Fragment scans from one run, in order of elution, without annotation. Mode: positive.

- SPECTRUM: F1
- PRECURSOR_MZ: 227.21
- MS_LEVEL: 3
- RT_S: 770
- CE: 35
197.086 (100)
183.019 (28)
148.944 (40)
129.259 (51)
116.047 (29)
70.021 (67)

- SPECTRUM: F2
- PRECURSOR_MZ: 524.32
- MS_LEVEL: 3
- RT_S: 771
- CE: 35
506.503 (100)
496.447 (31)
479.230 (8)
453.378 (16)
435.532 (8)
407.494 (7)
382.146 (31)
342.401 (7)
325.595 (6)
283.082 (7)

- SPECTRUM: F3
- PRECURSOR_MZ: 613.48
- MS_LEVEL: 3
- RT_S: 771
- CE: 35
596.021 (15)
595.265 (29)
578.487 (13)
524.218 (100)
495.957 (17)
453.298 (56)
431.340 (14)
408.354 (14)
382.116 (24)
356.250 (19)

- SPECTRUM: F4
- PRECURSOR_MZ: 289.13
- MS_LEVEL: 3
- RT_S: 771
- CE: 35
272.174 (25)
271.346 (10)
246.229 (100)
243.116 (19)
241.129 (4)
211.160 (5)
174.043 (17)
158.109 (31)
140.111 (8)
111.982 (6)

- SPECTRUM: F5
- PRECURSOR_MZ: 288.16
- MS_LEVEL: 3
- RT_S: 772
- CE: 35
271.164 (100)
270.182 (32)
260.148 (43)
254.287 (17)
246.210 (58)
243.424 (13)
229.299 (50)
228.319 (26)
223.980 (46)
139.900 (20)

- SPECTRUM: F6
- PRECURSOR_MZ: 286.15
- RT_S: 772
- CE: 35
269.123 (83)
268.169 (100)
252.156 (44)
251.057 (26)
241.162 (17)
227.152 (13)
226.147 (32)
208.156 (13)
153.990 (19)
115.905 (12)

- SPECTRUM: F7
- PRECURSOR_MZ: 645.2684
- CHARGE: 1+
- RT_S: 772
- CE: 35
627.144 (100)
609.104 (22)
529.359 (16)
424.292 (38)
366.129 (9)
262.216 (16)
204.149 (5)

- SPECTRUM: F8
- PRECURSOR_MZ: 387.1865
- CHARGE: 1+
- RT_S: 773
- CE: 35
370.279 (55)
369.275 (47)
351.072 (11)
325.255 (11)
324.267 (21)
258.303 (10)
241.068 (16)
146.983 (100)
130.053 (39)
129.045 (31)

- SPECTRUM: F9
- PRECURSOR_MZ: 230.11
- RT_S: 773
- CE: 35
213.097 (10)
212.038 (100)
195.080 (20)

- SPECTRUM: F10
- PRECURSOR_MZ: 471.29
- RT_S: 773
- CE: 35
343.147 (39)
244.215 (100)
227.050 (4)

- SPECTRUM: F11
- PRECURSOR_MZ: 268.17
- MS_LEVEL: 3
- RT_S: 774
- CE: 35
251.194 (100)
250.053 (9)
240.220 (53)
234.193 (4)
226.194 (15)
209.193 (25)
208.025 (17)
111.799 (7)

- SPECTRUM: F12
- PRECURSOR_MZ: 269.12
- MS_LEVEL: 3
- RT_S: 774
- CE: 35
252.066 (100)
251.098 (16)
241.110 (34)
226.178 (51)
223.961 (4)
208.110 (18)
154.084 (23)
138.115 (7)
115.974 (12)

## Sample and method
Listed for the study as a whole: food metagenome, blank sample
Acquired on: LTQ-FT (Thermo Fisher Scientific)
This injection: food: Cheese (Parmesan); organism: food metagenome
Data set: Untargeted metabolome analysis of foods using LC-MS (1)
